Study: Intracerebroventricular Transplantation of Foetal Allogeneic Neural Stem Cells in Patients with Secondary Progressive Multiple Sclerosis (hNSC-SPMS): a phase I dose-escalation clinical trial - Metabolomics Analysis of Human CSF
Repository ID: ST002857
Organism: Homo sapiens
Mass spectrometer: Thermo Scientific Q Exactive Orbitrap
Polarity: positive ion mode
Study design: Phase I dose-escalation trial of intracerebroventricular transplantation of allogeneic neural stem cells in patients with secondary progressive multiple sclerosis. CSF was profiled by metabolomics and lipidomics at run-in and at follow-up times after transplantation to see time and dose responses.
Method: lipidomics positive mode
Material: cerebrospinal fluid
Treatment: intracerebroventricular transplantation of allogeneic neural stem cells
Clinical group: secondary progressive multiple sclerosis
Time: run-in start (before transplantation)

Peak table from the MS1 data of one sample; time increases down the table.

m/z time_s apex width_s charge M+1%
530.8731 22 1.9e5 5 - -
495.0079 22 1.6e5 7 - -
328.9983 22 1.5e5 5 - -
887.0450 22 1.2e5 6 - -
228.0217 23 3.1e5 7 - -
500.9917 23 2.8e5 11 - -
554.9426 23 2.8e5 6 - -
578.9607 23 2.7e5 5 - -
530.8985 23 2.6e5 5 - -
702.8912 23 2.6e5 5 - -
390.9365 23 2.5e5 5 - -
726.9354 23 2.4e5 6 - -
582.9949 23 2.3e5 10 - -
418.9886 23 2.2e5 7 - -
554.9178 23 2.2e5 5 - -
395.0277 23 2.1e5 6 - -
184.9773 23 1.7e5 5 - -
218.9173 23 1.4e5 5 - -
300.9463 23 1.3e5 6 - -
575.1049 24 2.5e5 18 1 47
250.1775 24 2.1e5 9 - -
399.1776 24 2.1e5 7 - -
341.0336 24 1.9e5 5 - -
423.2137 24 1.8e5 7 - -
747.0003 24 1.4e5 6 - -
175.1189 25 2.2e5 16 - -
441.2245 25 2.2e5 9 - -
287.0169 25 1.5e5 6 - -
649.1234 25 1.5e5 18 - -
489.2244 25 1.1e5 6 - -
286.9963 25 1.0e5 36 - -
397.1410 25 7.7e4 5 - -
501.0861 27 1.2e5 13 - -
330.9566 27 5.4e4 9 - -
337.1041 28 7.7e4 6 - -
680.9798 28 4.7e4 11 - -
261.1306 28 4.3e4 15 - -
331.9544 28 4.0e4 6 - -
519.1962 29 2.8e5 5 1 32
575.0158 29 2.6e5 19 1 30
426.9870 29 2.1e5 32 - -
397.2007 29 2.0e5 4 - -
135.0803 29 1.5e5 5 - -
295.1173 29 1.4e5 5 - -
440.2024 29 1.3e5 4 - -
261.1094 29 1.2e5 8 - -
739.0206 29 1.1e5 13 1 39
529.2908 29 1.1e5 6 - -
147.1127 29 9.4e4 17 - -
672.9953 29 8.7e4 15 - -
516.3323 29 7.6e4 5 - -
754.9980 29 7.3e4 9 - -
598.9769 29 6.1e4 14 - -
504.2959 29 5.7e4 6 - -
527.9606 29 5.5e4 17 - -
228.9834 29 5.4e4 11 - -
304.0080 29 4.8e4 29 - -
556.9952 29 4.6e4 8 - -
321.0854 29 4.6e4 5 - -
762.9821 29 4.1e4 14 - -
508.9902 30 2.4e5 22 - -
590.9929 30 1.6e5 15 - -
657.0182 30 1.6e5 15 1 37
363.9547 30 1.4e5 42 - -
446.2533 30 1.3e5 6 - -
288.0299 30 6.7e4 11 - -
490.2797 30 4.8e4 5 - -
130.0863 30 4.5e4 27 - -
903.0258 30 3.8e4 8 - -
185.1284 30 3.8e4 44 - -
451.0023 30 3.0e4 18 - -
837.0004 30 2.8e4 9 - -
217.1045 32 1.5e5 69 - -
180.9783 32 5.5e4 64 - -
445.9576 32 4.8e4 29 - -
526.9632 32 4.7e4 24 - -
614.9537 32 3.2e4 15 - -
353.0696 33 1.3e5 8 - -
535.0013 33 5.4e4 19 - -
821.0232 33 5.2e4 14 - -
617.0046 33 4.6e4 17 - -
154.0837 36 5.5e4 44 - -
509.9937 36 3.3e4 17 - -
173.0784 36 3.2e4 13 - -
442.2276 36 2.8e4 10 - -
263.9850 36 2.6e4 12 - -
609.9634 36 2.5e4 8 - -
172.0967 36 2.2e4 9 - -
355.0279 37 1.7e5 8 1 22
206.0273 37 1.1e5 44 - -
415.1512 37 5.4e4 6 - -
415.0522 37 4.7e4 10 - -
457.1984 37 3.9e4 10 - -
429.0468 38 2.9e5 8 1 30
360.9580 38 5.5e4 38 - -
391.0907 38 4.4e4 6 - -
435.0550 38 3.9e4 5 - -
183.0114 38 3.7e4 37 - -
487.2795 38 3.0e4 10 - -
323.0645 39 2.9e5 8 1 25
